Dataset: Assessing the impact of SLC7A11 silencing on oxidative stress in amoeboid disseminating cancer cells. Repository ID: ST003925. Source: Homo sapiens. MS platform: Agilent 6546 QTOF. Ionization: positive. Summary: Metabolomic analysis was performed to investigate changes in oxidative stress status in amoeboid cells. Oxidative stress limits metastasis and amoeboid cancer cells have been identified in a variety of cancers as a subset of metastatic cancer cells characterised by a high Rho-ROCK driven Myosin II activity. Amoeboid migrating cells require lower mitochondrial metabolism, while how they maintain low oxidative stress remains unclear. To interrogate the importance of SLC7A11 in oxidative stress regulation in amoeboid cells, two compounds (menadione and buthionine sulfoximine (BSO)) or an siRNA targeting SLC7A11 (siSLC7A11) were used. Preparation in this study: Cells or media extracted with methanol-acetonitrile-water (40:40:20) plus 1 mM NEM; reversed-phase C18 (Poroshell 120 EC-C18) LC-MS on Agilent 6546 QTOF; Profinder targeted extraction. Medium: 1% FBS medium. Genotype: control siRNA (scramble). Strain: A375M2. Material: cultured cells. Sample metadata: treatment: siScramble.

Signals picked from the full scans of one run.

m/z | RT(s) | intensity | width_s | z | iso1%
178.086 | 218 | 9.2e3 | 4 | - | -
465.317 | 218 | 9.0e3 | 4 | 1 | 45
884.042 | 218 | 8.8e3 | 5 | 1 | 40
281.123 | 218 | 7.9e3 | 5 | - | -
252.170 | 218 | 6.8e3 | 5 | - | -
828.036 | 218 | 6.7e3 | 6 | - | -
392.033 | 218 | 5.8e3 | 6 | - | -
928.007 | 218 | 5.1e3 | 5 | - | -
100.075 | 218 | 4.6e3 | 7 | - | -
150.054 | 219 | 1.7e4 | 7 | - | -
589.941 | 219 | 1.6e4 | 11 | 1 | 14
169.097 | 219 | 1.3e4 | 5 | - | -
158.117 | 219 | 1.0e4 | 6 | - | -
214.154 | 219 | 9.2e3 | 6 | - | -
611.925 | 219 | 7.7e3 | 11 | - | -
129.078 | 219 | 7.5e3 | 5 | - | -
663.129 | 219 | 5.9e3 | 4 | - | -
605.908 | 219 | 5.1e3 | 13 | - | -
235.118 | 219 | 5.0e3 | 5 | - | -
568.960 | 219 | 4.9e3 | 10 | - | -
103.039 | 219 | 4.8e3 | 7 | - | -
294.141 | 219 | 4.5e3 | 6 | - | -
272.160 | 220 | 1.0e4 | 7 | - | -
524.190 | 220 | 1.0e4 | 6 | 1 | 27
102.127 | 220 | 9.8e3 | 5 | - | -
102.091 | 220 | 9.5e3 | 6 | - | -
561.943 | 220 | 7.5e3 | 13 | - | -
142.947 | 220 | 7.0e3 | 13 | - | -
229.154 | 221 | 1.5e4 | 6 | - | -
209.128 | 221 | 1.2e4 | 7 | 1 | 17
583.926 | 221 | 9.6e3 | 16 | - | -
314.206 | 221 | 5.3e3 | 7 | - | -
178.992 | 222 | 5.4e3 | 11 | - | -
136.931 | 223 | 1.8e4 | 33 | - | -
200.974 | 223 | 1.1e4 | 11 | - | -
362.875 | 223 | 8.4e3 | 17 | - | -
262.128 | 223 | 5.2e3 | 5 | - | -
398.918 | 223 | 4.3e3 | 10 | - | -
241.154 | 224 | 2.1e4 | 11 | 1 | 17
248.149 | 224 | 9.4e3 | 9 | - | -
